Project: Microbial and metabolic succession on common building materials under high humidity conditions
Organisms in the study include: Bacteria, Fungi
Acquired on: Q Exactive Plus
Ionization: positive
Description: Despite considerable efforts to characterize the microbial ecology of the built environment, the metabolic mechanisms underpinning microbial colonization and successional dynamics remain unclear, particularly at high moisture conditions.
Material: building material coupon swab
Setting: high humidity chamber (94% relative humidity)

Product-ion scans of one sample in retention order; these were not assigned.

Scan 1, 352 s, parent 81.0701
over 60%: 79.0545 81.0703

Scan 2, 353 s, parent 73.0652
over 60%: 73.0654
5 to 25%: 55.0548 56.0502 66.6868 69.5414 70.1645

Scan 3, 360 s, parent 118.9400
over 60%: 91.0546
5 to 25%: 72.9377 90.9479
up to 5%: 56.9429 58.0659 78.9976 97.0082 102.0131 118.9430

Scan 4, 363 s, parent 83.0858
over 60%: 55.0549
5 to 25%: 53.6898 65.3117

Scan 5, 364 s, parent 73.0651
over 60%: 73.0652
25 to 60%: 55.0547
5 to 25%: 50.6324 51.4882 51.6126 52.4800 53.4133 59.6182 63.7353

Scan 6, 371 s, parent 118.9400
over 60%: 91.0545
25 to 60%: 72.9376
5 to 25%: 90.9479
up to 5%: 56.9427 57.0705 73.0654 78.9972 89.0600 92.0581 100.0756 100.1123 102.0133 107.0700 118.9429

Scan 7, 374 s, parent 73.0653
over 60%: 73.0653
25 to 60%: 55.0548
5 to 25%: 51.3401 52.1463 56.0500

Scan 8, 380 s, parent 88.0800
over 60%: 70.0657 72.0449

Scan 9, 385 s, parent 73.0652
over 60%: 73.0651
5 to 25%: 53.3281 54.9656 55.0548 67.7258 70.1550

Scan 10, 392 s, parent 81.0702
over 60%: 79.0547 81.0704
up to 5%: 73.9981

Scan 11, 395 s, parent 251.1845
over 60%: 149.0229
25 to 60%: 59.0498
5 to 25%: 98.9847 101.0597 120.0570
up to 5%: 64.0368 64.9173 73.0651 88.0760 95.0858 108.0974 115.8428 137.0956 150.0263 233.1886

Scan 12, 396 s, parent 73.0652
over 60%: 73.0652
5 to 25%: 50.3483 50.6370 55.0548 56.0474 56.0500 57.3329 60.4423 63.0234

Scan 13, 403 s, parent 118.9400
over 60%: 91.0545
5 to 25%: 72.9376 90.9482
up to 5%: 56.9429 77.0234 92.0583 97.0078

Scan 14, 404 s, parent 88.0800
over 60%: 88.0760
5 to 25%: 70.0657 72.0449
up to 5%: 60.0815 71.0053

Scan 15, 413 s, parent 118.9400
over 60%: 91.0545
5 to 25%: 72.9375
up to 5%: 78.9973 90.9479 92.0577 102.0131

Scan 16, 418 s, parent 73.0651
over 60%: 73.0652
5 to 25%: 55.0549 60.2628

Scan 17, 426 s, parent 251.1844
over 60%: 149.0228
25 to 60%: 59.0497
5 to 25%: 120.0567 187.0050
up to 5%: 81.0702 98.9843 101.0606 105.0546 150.0261 152.0469 163.0756 194.9422

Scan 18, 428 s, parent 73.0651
over 60%: 73.0652
5 to 25%: 54.0044 55.0549 56.0502 66.6723 70.1052

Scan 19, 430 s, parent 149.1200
over 60%: 73.0650 121.0284
5 to 25%: 59.0496 121.9971

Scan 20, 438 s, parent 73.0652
over 60%: 73.0652
5 to 25%: 51.4796 55.0550 71.4108

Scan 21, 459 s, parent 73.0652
over 60%: 73.0653
5 to 25%: 53.2493 55.0547 55.9435

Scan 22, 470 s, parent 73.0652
over 60%: 73.0652
5 to 25%: 50.6382 51.7646 54.6613 61.0587

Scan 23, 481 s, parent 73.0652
over 60%: 73.0652
5 to 25%: 60.1953

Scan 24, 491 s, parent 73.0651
over 60%: 73.0652
5 to 25%: 50.6374 71.2532

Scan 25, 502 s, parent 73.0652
over 60%: 73.0654
5 to 25%: 51.1578 51.4869 56.0501 62.1765 66.2697 66.6144

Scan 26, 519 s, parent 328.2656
over 60%: 75.0266
25 to 60%: 93.0369 98.9844
5 to 25%: 117.0729 201.0903 265.1580 283.1683 286.2188 304.2295
up to 5%: 76.0260 81.0704 95.0859 121.1011 255.1736 305.2318

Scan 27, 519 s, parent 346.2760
over 60%: 75.0266 304.2291 329.1731
25 to 60%: 93.0369 286.2187
5 to 25%: 117.0729 201.0902 230.2120 283.1685 287.2211 301.1790 305.2310
up to 5%: 76.0260 241.1581 242.2299 260.2404 311.1637

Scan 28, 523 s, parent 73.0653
over 60%: 73.0653
5 to 25%: 50.6375 66.4884

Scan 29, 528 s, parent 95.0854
over 60%: 67.0548 95.0858

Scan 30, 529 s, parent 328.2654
over 60%: 75.0265
25 to 60%: 93.0369 98.9844
5 to 25%: 117.0730 269.1889 281.1519 283.1680 286.2193 304.2291 311.1984
up to 5%: 76.0260 251.1789 265.1578 269.0804 299.1633 300.1674 305.2325
